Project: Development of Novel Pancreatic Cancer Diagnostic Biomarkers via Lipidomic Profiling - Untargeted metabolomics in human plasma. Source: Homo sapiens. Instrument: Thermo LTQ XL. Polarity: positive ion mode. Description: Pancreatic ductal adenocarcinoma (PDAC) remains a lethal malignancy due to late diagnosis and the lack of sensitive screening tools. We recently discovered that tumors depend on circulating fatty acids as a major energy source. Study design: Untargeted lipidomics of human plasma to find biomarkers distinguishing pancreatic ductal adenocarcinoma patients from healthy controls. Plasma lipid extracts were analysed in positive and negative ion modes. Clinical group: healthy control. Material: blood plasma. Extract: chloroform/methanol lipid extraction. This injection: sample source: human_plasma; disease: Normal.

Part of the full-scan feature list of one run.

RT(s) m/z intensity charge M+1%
279 424.340 2.0e6 - -
279 381.296 1.2e6 - -
279 391.282 2.7e7 1 26
280 167.033 1.0e6 - -
281 149.023 2.6e6 - -
282 473.316 2.9e6 - -
283 310.309 1.5e7 1 22
283 332.291 9.6e6 1 21
283 371.314 6.4e6 - -
284 393.296 2.5e6 - -
284 381.296 2.8e6 - -
285 312.325 4.2e6 - -
286 298.309 2.0e6 - -
288 256.262 4.2e7 1 19
289 205.085 5.9e5 - -
289 336.325 3.3e6 1 21
289 244.262 9.3e5 - -
289 230.247 6.8e5 - -
290 311.304 2.7e6 - -
292 219.173 6.2e5 - -
294 282.278 1.2e6 - -
294 325.309 6.6e5 - -
294 260.192 4.1e5 - -
294 199.168 4.1e5 - -
294 135.101 4.6e5 - -
294 280.161 4.5e5 - -
297 326.340 1.1e7 1 22
297 371.314 3.6e5 - -
299 280.262 6.0e5 - -
302 298.309 1.8e7 1 20
302 270.278 5.3e6 1 18
302 320.291 2.0e6 - -
304 352.356 1.4e6 - -
304 312.325 1.4e6 - -
304 301.139 1.3e6 - -
304 281.171 7.7e5 - -
304 340.356 6.9e5 - -
306 407.384 2.0e6 - -
309 360.322 1.3e7 1 23
310 338.340 4.1e7 1 24
310 457.339 3.3e6 - -
310 675.673 1.7e6 - -
310 435.358 1.8e7 1 26
310 323.233 1.6e6 - -
310 98.984 1.1e6 - -
313 122.125 8.2e5 - -
314 340.355 4.5e6 1 25
315 362.337 1.2e6 - -
316 284.293 4.5e7 1 19
316 366.321 1.4e6 - -
317 149.022 7.8e5 - -
320 205.085 5.6e5 - -
321 298.309 1.2e6 - -
321 354.372 4.8e5 - -
323 301.140 1.5e6 - -
323 340.320 8.4e5 - -
323 135.101 4.7e5 - -
325 157.083 3.1e5 - -
325 281.171 8.8e5 - -
325 391.282 5.9e5 - -
329 209.051 5.1e5 - -
330 372.291 8.5e5 - -
330 400.340 6.2e5 - -
330 280.161 4.4e5 - -
332 308.293 2.3e6 - -
333 242.283 8.1e6 1 18
333 298.309 1.0e6 - -
336 429.370 1.6e6 1 28
336 586.436 5.6e5 - -
338 340.356 1.5e6 - -
338 396.418 5.1e5 - -
340 366.371 1.0e6 - -
344 675.541 1.3e6 1 37
346 258.278 2.6e7 1 18
346 157.083 2.6e5 - -
346 260.238 2.8e5 - -
350 701.556 1.2e6 1 49
351 442.352 1.8e6 - -
351 312.324 4.9e5 - -
352 443.356 4.7e5 - -
353 426.355 4.4e5 - -
354 280.161 2.8e5 - -
355 149.022 3.7e5 - -
355 157.082 3.0e5 - -
355 391.282 2.6e5 - -
357 205.085 3.1e5 - -
359 730.534 3.0e5 - -
360 83.046 2.5e5 - -
361 689.556 3.2e5 - -
362 185.092 3.3e5 - -
362 143.045 2.3e5 - -
363 260.192 2.9e5 - -
364 756.551 3.6e5 - -
364 368.350 2.6e5 - -
368 780.551 8.0e5 1 47
372 157.083 1.6e5 - -
374 782.567 3.5e5 - -
376 685.433 2.0e5 - -
376 680.477 1.9e5 - -
377 663.450 1.2e6 - -
